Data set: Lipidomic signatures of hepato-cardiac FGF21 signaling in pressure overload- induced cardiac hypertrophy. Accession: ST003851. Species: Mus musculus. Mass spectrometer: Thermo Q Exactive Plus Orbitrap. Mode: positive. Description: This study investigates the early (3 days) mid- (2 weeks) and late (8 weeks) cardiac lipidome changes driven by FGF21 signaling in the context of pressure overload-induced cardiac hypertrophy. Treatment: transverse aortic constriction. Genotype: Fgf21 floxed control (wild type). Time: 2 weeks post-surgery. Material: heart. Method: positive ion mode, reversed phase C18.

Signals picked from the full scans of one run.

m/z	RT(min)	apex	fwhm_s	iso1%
766.538	4.98	3.5e5	8	48
858.503	4.98	1.7e5	6	51
822.562	4.98	1.0e5	16	55
824.591	4.98	9.2e4	7	-
750.542	4.98	7.8e4	9	-
323.492	4.98	7.2e4	5	-
339.288	5.03	4.3e5	8	24
790.559	5.03	2.3e5	8	50
774.508	5.03	2.2e5	7	46
448.435	5.03	2.1e5	5	-
806.513	5.03	1.8e5	6	62
195.122	5.03	1.5e5	7	-
773.533	5.03	1.4e5	7	49
876.530	5.03	7.2e4	5	-
705.554	5.04	5.8e5	7	44
870.599	5.04	4.4e5	8	58
912.621	5.04	4.0e5	8	51
337.273	5.04	3.7e5	7	26
718.480	5.04	1.8e5	14	53
892.525	5.04	1.0e5	7	49
795.514	5.04	9.9e4	8	-
762.507	5.05	1.5e6	7	48
808.512	5.05	2.1e5	13	48
712.527	5.05	1.6e5	11	48
784.488	5.05	1.2e5	7	44
812.522	5.07	8.5e5	7	51
195.122	5.07	1.5e5	4	-
719.569	5.07	9.6e4	6	-
706.480	5.08	8.4e4	5	-
839.535	5.08	8.0e4	9	-
814.573	5.10	1.0e6	12	50
911.513	5.10	9.2e4	13	73
826.534	5.12	1.7e6	12	51
842.509	5.12	1.8e5	12	56
808.527	5.12	8.7e4	4	-
862.606	5.13	1.0e6	9	48
498.414	5.13	2.0e5	6	-
848.592	5.13	1.3e5	8	38
748.491	5.13	1.1e5	6	-
937.662	5.13	9.0e4	9	-
876.559	5.15	1.8e6	6	49
859.532	5.15	7.9e5	6	54
881.515	5.15	4.7e5	6	50
788.523	5.15	2.7e5	7	45
728.522	5.15	2.1e5	12	45
904.590	5.15	1.8e5	6	50
938.637	5.15	1.5e5	6	52
903.495	5.15	8.5e4	6	-
960.652	5.15	7.6e4	6	-
916.450	5.15	7.0e4	4	-
736.491	5.16	1.7e6	6	43
918.606	5.16	1.3e5	6	44
758.473	5.16	1.2e5	5	51
886.571	5.16	7.2e4	6	-
834.526	5.18	4.9e5	20	-
737.579	5.18	8.1e4	4	-
553.893	5.19	4.9e5	13	-
1106.782	5.19	1.4e5	7	72
872.578	5.20	4.5e5	6	50
812.542	5.20	2.1e5	7	-
776.521	5.20	1.2e5	6	41
436.793	5.20	8.6e4	5	-
704.522	5.22	6.6e5	15	41
764.556	5.22	1.8e5	27	-
907.528	5.22	1.1e5	4	-
786.543	5.22	7.1e4	12	-
645.475	5.24	9.2e5	7	84
430.652	5.24	4.5e5	7	52
818.570	5.24	4.5e5	8	-
852.530	5.24	2.9e5	4	-
623.502	5.24	2.8e5	8	-
890.626	5.24	2.7e5	5	-
874.606	5.24	2.3e5	3	-
694.481	5.24	9.4e4	5	-
846.595	5.26	8.4e5	6	56
738.542	5.26	4.3e5	15	-
768.551	5.28	1.0e6	8	44
167.154	5.28	9.4e5	6	-
714.543	5.28	3.2e5	28	-
859.524	5.28	2.8e5	13	-
902.572	5.29	1.8e6	8	58
207.766	5.29	1.3e6	8	-
885.544	5.29	8.2e5	7	57
207.763	5.29	5.9e5	6	-
765.527	5.29	5.5e5	5	-
902.551	5.29	4.8e5	6	-
207.514	5.29	1.6e5	6	-
385.272	5.29	1.0e5	7	-
788.556	5.31	4.9e5	9	47
830.304	5.31	4.0e5	7	-
829.782	5.31	3.9e5	8	-
330.927	5.31	3.4e5	6	73
830.833	5.31	3.4e5	5	-
226.120	5.31	1.9e5	8	-
829.568	5.31	1.6e5	9	-
166.122	5.31	7.8e4	40	-
495.888	5.32	1.2e6	6	57
419.312	5.32	7.6e5	6	48
195.122	5.32	2.1e5	14	-
849.535	5.32	1.9e5	11	118
765.560	5.32	1.3e5	16	-
808.585	5.34	1.7e6	7	52
837.613	5.34	7.9e5	7	42
835.526	5.34	6.2e5	10	64
554.395	5.34	3.4e5	13	-
738.546	5.34	1.4e5	3	-
179.106	5.34	9.7e4	29	-
1273.806	5.35	4.0e5	10	175
651.533	5.35	1.3e5	5	-
742.537	5.37	7.5e5	9	67
774.506	5.37	1.6e5	6	65
850.591	5.37	1.3e5	6	-
434.761	5.37	1.0e5	8	-
774.544	5.38	1.7e5	9	-
1267.331	5.38	1.6e5	6	180
153.091	5.38	8.0e4	51	-
165.146	5.38	7.2e4	20	-
868.521	5.40	4.8e5	20	51
853.046	5.40	1.7e5	6	-
784.487	5.40	1.7e5	10	73
1308.304	5.40	1.6e5	4	-
549.487	5.40	1.4e5	10	-
859.030	5.40	1.3e5	8	-
850.544	5.40	8.2e4	6	-
728.559	5.40	7.8e4	8	-
762.542	5.41	1.6e6	10	50
169.170	5.41	8.9e5	18	-
874.606	5.41	2.8e5	15	-
933.493	5.41	1.8e5	9	-
381.350	5.41	1.4e5	5	-
158.154	5.41	1.4e5	55	-
438.378	5.41	1.3e5	53	-
616.462	5.41	1.1e5	53	-
712.527	5.41	1.0e5	6	-
1303.289	5.41	9.4e4	6	151
868.505	5.41	7.1e4	6	-
752.519	5.43	4.0e5	8	52
768.493	5.43	7.0e4	6	-
852.530	5.45	3.2e5	11	59
826.537	5.45	3.1e5	8	38
888.599	5.45	2.8e5	13	56
862.604	5.45	1.8e5	8	81
788.589	5.45	1.7e5	8	51
963.680	5.45	1.5e5	12	67
937.527	5.45	1.2e5	8	55
838.534	5.46	9.7e5	8	55
790.576	5.46	3.9e5	14	56
345.603	5.46	3.2e5	7	72
242.284	5.46	1.4e5	55	-
878.553	5.46	1.2e5	7	-
791.542	5.46	1.1e5	8	-
222.148	5.46	9.5e4	30	-
861.526	5.46	7.3e4	6	-
1034.796	5.48	6.8e5	7	72
711.541	5.48	4.4e5	7	41
195.122	5.48	1.7e5	13	-
920.538	5.48	1.3e5	8	45
230.247	5.48	9.7e4	55	-
878.574	5.49	1.0e6	7	51
171.185	5.49	8.6e5	23	-
861.546	5.49	4.8e5	8	52
820.528	5.49	2.1e5	7	57
883.530	5.49	2.0e5	6	50
562.519	5.49	1.0e5	4	-
637.518	5.49	9.8e4	6	53
332.206	5.49	9.5e4	52	-
914.574	5.49	8.8e4	5	-
432.295	5.49	8.2e4	33	-
788.617	5.49	7.5e4	9	-
227.175	5.49	7.2e4	11	-
366.248	5.51	7.3e4	12	-
721.585	5.53	7.2e5	9	44
820.585	5.53	4.1e5	13	56
881.602	5.53	3.2e5	5	-
196.133	5.53	9.6e4	20	-
364.232	5.53	8.2e4	29	-
418.279	5.53	7.2e4	15	-
842.563	5.53	7.1e4	12	-
814.535	5.55	1.6e6	6	47
839.553	5.55	1.2e6	12	50
167.154	5.55	9.0e5	17	-
850.605	5.55	7.9e5	8	51
909.631	5.55	7.0e5	7	55
186.058	5.55	5.6e5	54	-
923.647	5.55	4.7e5	8	58
867.584	5.55	4.6e5	7	55
844.506	5.55	2.1e5	6	51
764.539	5.55	2.0e5	4	49
740.559	5.55	1.7e5	12	47
810.526	5.55	1.6e5	9	41
778.554	5.55	1.3e5	4	63
712.491	5.55	1.1e5	7	-
895.617	5.55	1.0e5	7	-
715.547	5.55	1.0e5	20	-
677.433	5.55	9.9e4	5	-
176.128	5.55	8.2e4	50	-
424.793	5.55	7.3e4	5	-
302.195	5.55	7.2e4	15	-
623.503	5.56	1.1e6	11	42
816.553	5.56	8.4e5	10	49
